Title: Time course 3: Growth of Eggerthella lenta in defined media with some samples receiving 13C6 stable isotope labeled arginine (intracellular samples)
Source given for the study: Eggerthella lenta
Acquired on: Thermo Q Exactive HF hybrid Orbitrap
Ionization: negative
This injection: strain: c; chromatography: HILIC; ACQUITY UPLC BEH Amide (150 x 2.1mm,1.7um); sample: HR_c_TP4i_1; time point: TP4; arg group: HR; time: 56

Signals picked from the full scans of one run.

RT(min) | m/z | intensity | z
1.31 | 347.8895 | 6.3e4 | -
1.31 | 231.8849 | 3.0e4 | -
1.31 | 232.7640 | 2.7e4 | -
1.31 | 100.0041 | 1.8e4 | -
1.32 | 309.9012 | 2.0e5 | -
1.32 | 238.8583 | 1.8e5 | -
1.32 | 212.8817 | 1.7e5 | -
1.32 | 288.9005 | 1.7e5 | -
1.32 | 398.8866 | 1.2e5 | -
1.32 | 212.9110 | 1.1e5 | -
1.32 | 112.6482 | 9.1e4 | -
1.32 | 485.8421 | 7.3e4 | -
1.32 | 342.8969 | 7.1e4 | -
1.32 | 152.9781 | 5.3e4 | -
1.32 | 403.8834 | 5.2e4 | -
1.32 | 314.8791 | 4.1e4 | -
1.32 | 404.8464 | 3.2e4 | -
1.32 | 183.8981 | 3.1e4 | -
1.32 | 328.9039 | 3.0e4 | -
1.32 | 266.8790 | 2.2e4 | -
1.32 | 271.0159 | 2.1e4 | -
1.34 | 215.1288 | 1.6e5 | -
1.34 | 264.9343 | 1.6e5 | -
1.34 | 401.8853 | 1.2e5 | -
1.34 | 411.8549 | 9.1e4 | -
1.34 | 154.9739 | 8.2e4 | -
1.34 | 479.8688 | 7.0e4 | -
1.34 | 341.8982 | 6.1e4 | -
1.34 | 335.8356 | 5.6e4 | -
1.34 | 452.8499 | 5.6e4 | -
1.34 | 260.9164 | 4.9e4 | -
1.34 | 98.7233 | 4.6e4 | -
1.34 | 384.9355 | 4.2e4 | -
1.34 | 212.0207 | 3.8e4 | -
1.34 | 315.8778 | 3.6e4 | -
1.34 | 185.8959 | 2.8e4 | -
1.34 | 435.8937 | 2.7e4 | -
1.34 | 377.0342 | 2.7e4 | -
1.34 | 103.9765 | 2.6e4 | -
1.34 | 273.8274 | 2.5e4 | -
1.34 | 407.8260 | 2.5e4 | -
1.34 | 98.9392 | 1.9e4 | -
1.35 | 234.7615 | 2.7e4 | -
1.35 | 157.9313 | 2.6e4 | -
1.35 | 75.7944 | 1.8e4 | -
1.37 | 297.9248 | 5.1e4 | -
1.37 | 68.9984 | 4.1e4 | -
1.37 | 328.2319 | 2.8e4 | -
1.37 | 183.0665 | 1.4e4 | -
1.38 | 240.8555 | 9.5e4 | -
1.38 | 212.0167 | 3.4e4 | -
1.38 | 236.9295 | 2.3e4 | -
1.38 | 186.0021 | 2.3e4 | -
1.38 | 343.8678 | 1.7e4 | -
1.38 | 237.9032 | 1.4e4 | -
1.39 | 248.8874 | 5.1e4 | -
1.39 | 146.9415 | 3.1e4 | -
1.39 | 202.9982 | 3.0e4 | -
1.39 | 102.9336 | 2.4e4 | -
1.39 | 215.0744 | 2.1e4 | -
1.39 | 236.0963 | 1.8e4 | -
1.39 | 405.0294 | 1.6e4 | -
1.39 | 143.9520 | 1.6e4 | -
1.39 | 91.0002 | 1.4e4 | -
1.39 | 257.8571 | 1.3e4 | -
1.41 | 101.9810 | 2.0e4 | -
1.41 | 199.0977 | 1.5e4 | -
1.41 | 100.0041 | 1.4e4 | -
1.42 | 112.9644 | 1.4e5 | -
1.42 | 179.1246 | 2.9e4 | -
1.42 | 286.0336 | 2.0e4 | -
1.42 | 337.8618 | 1.8e4 | -
1.42 | 201.0769 | 1.7e4 | -
1.42 | 231.9452 | 1.6e4 | -
1.42 | 243.1603 | 1.4e4 | -
1.42 | 142.9290 | 1.3e4 | -
1.43 | 172.0405 | 1.1e5 | -
1.43 | 287.0227 | 6.0e4 | -
1.43 | 159.1028 | 2.7e4 | -
1.43 | 163.0249 | 1.8e4 | -
1.46 | 231.9994 | 2.2e4 | -
1.46 | 212.0867 | 1.7e4 | -
1.47 | 351.8680 | 2.3e4 | -
1.47 | 360.8814 | 1.9e4 | -
1.48 | 200.1294 | 8.6e4 | -
1.48 | 127.0401 | 4.9e4 | -
1.48 | 319.0286 | 2.8e4 | -
1.48 | 290.8540 | 2.6e4 | -
1.48 | 218.9738 | 2.2e4 | -
1.48 | 190.9384 | 1.9e4 | -
1.48 | 286.1849 | 1.8e4 | -
1.48 | 146.9448 | 1.7e4 | -
1.49 | 152.9864 | 1.9e5 | -
1.49 | 136.8632 | 1.5e5 | -
1.49 | 91.0204 | 4.4e4 | -
1.49 | 318.0445 | 3.5e4 | -
1.49 | 190.8823 | 3.2e4 | -
1.49 | 267.0472 | 3.2e4 | -
1.49 | 146.9075 | 2.7e4 | -
1.49 | 185.9475 | 2.5e4 | -
1.49 | 196.9219 | 2.1e4 | -
1.49 | 143.0350 | 2.0e4 | -
1.49 | 231.9182 | 1.9e4 | -
1.49 | 127.0149 | 1.4e4 | -
1.49 | 144.0303 | 1.3e4 | -
1.50 | 129.0558 | 1.5e5 | -
1.50 | 157.0507 | 7.9e4 | -
1.50 | 159.8869 | 5.3e4 | -
1.50 | 136.9098 | 5.0e4 | -
1.50 | 205.0354 | 4.2e4 | -
1.50 | 225.8975 | 3.7e4 | -
1.50 | 285.9088 | 3.6e4 | -
1.50 | 231.9957 | 3.1e4 | -
1.50 | 221.9029 | 2.6e4 | -
1.50 | 138.8602 | 2.6e4 | -
1.50 | 172.0253 | 2.6e4 | -
1.50 | 95.0251 | 2.5e4 | -
1.50 | 231.8702 | 2.3e4 | -
1.50 | 484.7911 | 2.0e4 | -
1.50 | 96.0092 | 2.0e4 | -
1.50 | 154.0147 | 1.9e4 | -
1.50 | 356.8292 | 1.8e4 | -
1.50 | 182.9887 | 1.6e4 | -
1.50 | 189.9404 | 1.6e4 | -
1.50 | 112.0405 | 1.6e4 | -
1.50 | 136.0404 | 1.5e4 | -
1.50 | 215.9821 | 1.5e4 | -
1.50 | 270.9429 | 1.5e4 | -
1.50 | 112.0041 | 1.5e4 | -
1.50 | 204.0515 | 1.4e4 | -
1.50 | 113.0608 | 1.3e4 | -
1.50 | 243.1241 | 1.3e4 | -
1.51 | 138.0561 | 1.8e5 | -
1.51 | 137.0244 | 1.4e5 | 1
1.51 | 349.8675 | 1.2e5 | -
1.51 | 182.0460 | 5.8e4 | -
1.51 | 190.9764 | 4.6e4 | -
1.51 | 146.9711 | 3.2e4 | -
1.51 | 348.8596 | 3.2e4 | -
1.51 | 161.8847 | 3.0e4 | -
1.51 | 268.0313 | 2.6e4 | -
1.51 | 340.8549 | 2.2e4 | -
1.51 | 261.8924 | 1.9e4 | -
1.51 | 227.8946 | 1.7e4 | -
1.51 | 354.0319 | 1.6e4 | -
1.51 | 156.0303 | 1.5e4 | -
1.51 | 149.9369 | 1.3e4 | -
1.51 | 125.8732 | 1.2e4 | -
1.53 | 179.0351 | 1.9e4 | -
1.54 | 212.1294 | 3.6e4 | -
1.54 | 216.9806 | 2.9e4 | -
1.56 | 145.0870 | 6.0e4 | -
1.56 | 185.0821 | 2.8e4 | -
1.56 | 273.0071 | 2.3e4 | -
1.56 | 187.0249 | 1.9e4 | -
1.57 | 97.0660 | 1.3e5 | -
1.57 | 101.0245 | 5.8e4 | -
1.57 | 267.8482 | 3.8e4 | -
1.57 | 98.9069 | 3.3e4 | -
1.57 | 190.9386 | 2.4e4 | -
1.57 | 190.8886 | 2.1e4 | -
1.57 | 124.9550 | 2.0e4 | -
1.57 | 231.9449 | 1.8e4 | -
1.57 | 146.9456 | 1.7e4 | -
1.57 | 188.8878 | 1.6e4 | -
1.57 | 486.7670 | 1.5e4 | -
1.59 | 201.0770 | 1.9e4 | -
1.59 | 321.8725 | 1.8e4 | -
1.59 | 84.0092 | 1.6e4 | -
1.59 | 99.0452 | 1.5e4 | -
1.59 | 150.9345 | 1.5e4 | -
1.60 | 221.0820 | 3.6e4 | -
1.60 | 328.2320 | 1.9e4 | -
1.60 | 376.8129 | 1.7e4 | -
1.60 | 100.9610 | 1.5e4 | -
1.60 | 207.0512 | 1.5e4 | -
1.61 | 89.0052 | 2.7e4 | -
1.61 | 190.9183 | 2.3e4 | -
1.61 | 326.8304 | 2.3e4 | -
1.61 | 231.8634 | 2.3e4 | -
1.61 | 212.0159 | 2.1e4 | -
1.61 | 146.9318 | 1.7e4 | -
1.61 | 155.8971 | 1.7e4 | -
1.61 | 214.8207 | 1.7e4 | -
1.61 | 207.8370 | 1.6e4 | -
1.61 | 100.9048 | 1.6e4 | -
1.62 | 91.0195 | 5.4e4 | -
1.62 | 98.9491 | 5.4e4 | -
1.62 | 146.9718 | 3.4e4 | -
1.62 | 84.9513 | 2.6e4 | -
1.62 | 214.9377 | 2.1e4 | -
1.63 | 115.0765 | 9.1e4 | -
1.63 | 82.9542 | 5.7e4 | -
1.63 | 165.0226 | 3.0e4 | -
1.63 | 123.9020 | 2.9e4 | -
1.63 | 190.9204 | 1.9e4 | -
1.63 | 146.0459 | 1.9e4 | -
1.63 | 83.0252 | 1.7e4 | -
1.63 | 118.0299 | 1.5e4 | -
1.63 | 498.7845 | 1.4e4 | -
1.63 | 192.9109 | 1.4e4 | -
1.63 | 184.8900 | 1.4e4 | -
1.65 | 199.8869 | 5.6e4 | -
1.65 | 138.9069 | 1.9e4 | -
1.65 | 92.9201 | 1.4e4 | -
1.65 | 231.9451 | 1.3e4 | -
1.66 | 129.0194 | 1.6e5 | 1
1.66 | 90.9879 | 5.0e4 | -
1.66 | 172.8679 | 2.8e4 | -
1.66 | 85.0296 | 2.4e4 | -
1.66 | 139.0069 | 1.9e4 | -
1.66 | 183.0334 | 1.8e4 | -
1.66 | 347.8725 | 1.7e4 | -
1.66 | 241.1449 | 1.5e4 | -
1.67 | 61.9792 | 3.9e4 | -
1.67 | 145.0507 | 2.5e4 | -
1.67 | 229.1084 | 1.9e4 | -
1.67 | 187.8134 | 1.4e4 | -
1.69 | 115.0037 | 1.9e5 | -
1.69 | 143.8651 | 6.9e4 | -
1.69 | 190.9248 | 6.4e4 | -
1.69 | 184.0616 | 4.3e4 | -
1.69 | 71.0139 | 3.2e4 | -
1.69 | 230.9963 | 2.7e4 | -
1.70 | 189.1134 | 4.1e4 | -
1.71 | 197.0491 | 5.9e4 | -
1.71 | 307.8562 | 4.5e4 | -
1.71 | 231.9990 | 2.6e4 | -
1.71 | 198.1137 | 2.3e4 | -
1.71 | 350.8683 | 2.1e4 | -
1.71 | 165.0590 | 1.9e4 | -
1.71 | 181.0178 | 1.8e4 | -
1.71 | 164.9810 | 1.7e4 | -
1.71 | 390.8382 | 1.5e4 | -
1.71 | 467.8032 | 1.4e4 | -
1.72 | 166.0227 | 1.4e5 | -
1.72 | 264.9443 | 4.7e4 | -
1.72 | 122.0329 | 3.4e4 | -
1.72 | 305.9476 | 2.8e4 | -
1.72 | 190.9208 | 2.5e4 | -
1.72 | 231.9211 | 2.1e4 | -
1.72 | 281.9345 | 2.0e4 | -
1.72 | 335.8624 | 1.8e4 | -
1.72 | 364.8741 | 1.7e4 | -
1.72 | 482.7902 | 1.7e4 | -
1.72 | 214.8682 | 1.5e4 | -
1.72 | 142.9442 | 1.4e4 | -
1.72 | 364.8623 | 1.3e4 | -
1.72 | 230.9406 | 1.2e4 | -
1.73 | 162.8392 | 1.5e5 | -
1.73 | 93.0457 | 1.3e5 | -
1.73 | 340.8362 | 3.3e4 | -
1.73 | 182.8966 | 3.1e4 | -
1.73 | 229.8743 | 2.5e4 | -
1.73 | 326.0369 | 2.2e4 | -
1.73 | 255.0911 | 1.9e4 | -
1.74 | 191.8552 | 1.2e5 | -
1.74 | 190.9777 | 4.1e4 | -
1.74 | 146.9419 | 3.5e4 | -
1.74 | 171.0664 | 2.8e4 | -
1.74 | 110.0248 | 1.6e4 | -
1.74 | 150.9163 | 1.6e4 | -
1.74 | 215.0927 | 1.6e4 | -
1.74 | 158.8468 | 1.5e4 | -
1.74 | 235.9333 | 1.3e4 | -
1.74 | 112.0041 | 1.3e4 | -
1.76 | 197.8899 | 1.7e5 | -
1.76 | 172.0980 | 1.5e5 | -
1.76 | 339.8386 | 6.3e4 | -
1.76 | 170.8709 | 4.1e4 | -
1.76 | 124.9914 | 3.9e4 | -
1.76 | 236.9309 | 3.7e4 | -
1.76 | 315.8336 | 3.2e4 | -
1.76 | 91.0003 | 2.1e4 | -
1.77 | 144.0455 | 1.5e5 | -
1.77 | 200.0314 | 8.3e4 | -
1.77 | 138.0328 | 7.2e4 | -
1.77 | 234.9341 | 5.8e4 | -
1.77 | 251.0288 | 5.0e4 | -
1.77 | 190.8781 | 3.8e4 | -
1.77 | 231.9269 | 3.8e4 | -
1.77 | 388.8418 | 2.7e4 | -
1.77 | 212.0162 | 2.5e4 | -
1.77 | 231.8650 | 2.5e4 | -
1.77 | 334.8639 | 2.4e4 | -
1.77 | 214.8201 | 2.1e4 | -
1.77 | 179.0562 | 1.8e4 | -
1.77 | 297.8274 | 1.7e4 | -
1.77 | 241.8284 | 1.5e4 | -
1.77 | 236.9608 | 1.3e4 | -
1.78 | 212.1321 | 2.6e4 | -
1.79 | 173.0820 | 1.6e5 | -
1.79 | 146.9709 | 3.1e4 | -
1.79 | 131.0543 | 1.6e4 | -
1.80 | 141.8681 | 1.2e5 | -
1.80 | 103.0401 | 6.6e4 | -
1.80 | 185.0279 | 5.7e4 | -
1.80 | 153.9000 | 4.3e4 | -
1.80 | 199.0072 | 2.7e4 | -
1.80 | 87.9254 | 2.6e4 | -
1.80 | 325.8625 | 2.4e4 | -
1.80 | 246.1138 | 2.2e4 | -
1.80 | 190.8587 | 2.1e4 | -
1.80 | 408.8238 | 2.0e4 | -
1.80 | 145.8623 | 1.4e4 | -
1.80 | 404.8467 | 1.3e4 | -
1.82 | 146.9073 | 2.4e4 | -
1.82 | 187.8574 | 2.1e4 | -
1.83 | 160.8421 | 1.6e5 | -
1.83 | 164.8361 | 5.2e4 | -
1.83 | 126.8810 | 2.3e4 | -
1.83 | 190.9207 | 2.2e4 | -
1.83 | 164.0355 | 2.0e4 | -
1.83 | 126.0309 | 1.5e4 | -
1.83 | 100.9042 | 1.4e4 | -
1.88 | 214.8205 | 2.4e4 | -
1.89 | 190.9184 | 2.1e4 | -
1.89 | 100.9462 | 2.0e4 | -
1.89 | 207.0124 | 1.8e4 | -
1.89 | 403.8318 | 1.7e4 | -
1.89 | 354.0319 | 1.5e4 | -
1.90 | 117.0558 | 7.7e4 | -
1.90 | 90.9871 | 4.2e4 | -
1.90 | 263.8897 | 1.7e4 | -
1.90 | 100.9052 | 1.4e4 | -
1.90 | 277.8768 | 1.3e4 | -
1.93 | 130.0510 | 1.3e5 | -
1.93 | 244.1377 | 6.9e4 | 1
1.93 | 211.0283 | 5.8e4 | -
1.93 | 265.8511 | 5.0e4 | -
1.93 | 113.0245 | 3.1e4 | -
1.93 | 275.8800 | 3.0e4 | -
1.93 | 335.8914 | 2.9e4 | -
1.93 | 161.0457 | 1.4e4 | -
1.93 | 327.8593 | 1.2e4 | -
1.94 | 180.8997 | 9.3e4 | -
1.94 | 185.8658 | 8.2e4 | -
1.94 | 386.8416 | 7.0e4 | -
1.94 | 217.1081 | 2.7e4 | -
1.94 | 187.9083 | 1.6e4 | -
1.94 | 174.9263 | 1.3e4 | -
1.95 | 91.0191 | 5.3e4 | -
1.95 | 317.8306 | 2.6e4 | -
1.95 | 91.0003 | 2.1e4 | -
1.95 | 330.8077 | 1.3e4 | -
1.95 | 101.9520 | 1.2e4 | -
1.98 | 110.9758 | 1.4e5 | -
1.98 | 259.8164 | 2.9e4 | -
1.98 | 187.8151 | 1.4e4 | -
2.00 | 103.9202 | 7.0e4 | -
2.00 | 190.9387 | 1.8e4 | -
2.01 | 218.8764 | 2.4e4 | -
2.01 | 214.8898 | 2.2e4 | -
2.01 | 231.8663 | 2.1e4 | -
2.01 | 201.0770 | 1.9e4 | -
2.01 | 230.1219 | 1.4e4 | -
2.03 | 292.8965 | 2.0e5 | -
2.03 | 366.8575 | 8.7e4 | 1
2.03 | 370.8395 | 5.6e4 | -
2.03 | 216.8834 | 4.6e4 | -
2.03 | 294.8966 | 3.4e4 | -
2.04 | 284.8383 | 3.6e4 | -
2.04 | 372.8400 | 2.9e4 | -
2.04 | 218.8816 | 1.5e4 | -
2.04 | 314.8176 | 1.4e4 | -
2.05 | 122.8941 | 1.4e5 | -
2.05 | 124.8912 | 4.6e4 | -
2.05 | 319.8892 | 3.9e4 | -
2.05 | 246.8644 | 2.7e4 | -
2.05 | 101.9250 | 2.5e4 | -
2.05 | 165.9090 | 2.3e4 | -
2.05 | 219.9301 | 2.1e4 | -
2.05 | 387.8436 | 1.5e4 | -
2.05 | 285.9001 | 1.5e4 | -
2.05 | 165.0013 | 1.3e4 | -
2.06 | 163.9289 | 1.6e5 | -
2.06 | 193.9108 | 1.5e5 | -
2.06 | 252.9163 | 7.5e4 | -
2.06 | 341.8364 | 6.8e4 | -
2.06 | 269.9070 | 5.8e4 | -
2.06 | 282.8411 | 5.7e4 | -
2.06 | 286.8971 | 4.5e4 | -
2.06 | 182.9194 | 4.5e4 | -
2.06 | 204.9322 | 4.4e4 | -
2.06 | 202.9291 | 3.4e4 | -
2.06 | 379.8659 | 3.0e4 | -
2.06 | 315.9306 | 2.9e4 | -
2.06 | 245.8244 | 2.5e4 | -
2.06 | 250.8923 | 2.2e4 | -
2.06 | 61.4751 | 2.0e4 | -
2.06 | 245.9688 | 1.7e4 | -
2.06 | 220.9267 | 1.6e4 | -
2.06 | 185.8958 | 1.2e4 | -
2.07 | 149.9128 | 2.0e5 | -
2.07 | 244.8970 | 1.9e5 | -
2.07 | 170.8842 | 1.5e5 | -
2.07 | 336.8793 | 1.3e5 | -
2.07 | 309.8602 | 1.2e5 | -
2.07 | 180.9191 | 8.3e4 | -
2.07 | 383.8477 | 8.2e4 | 1
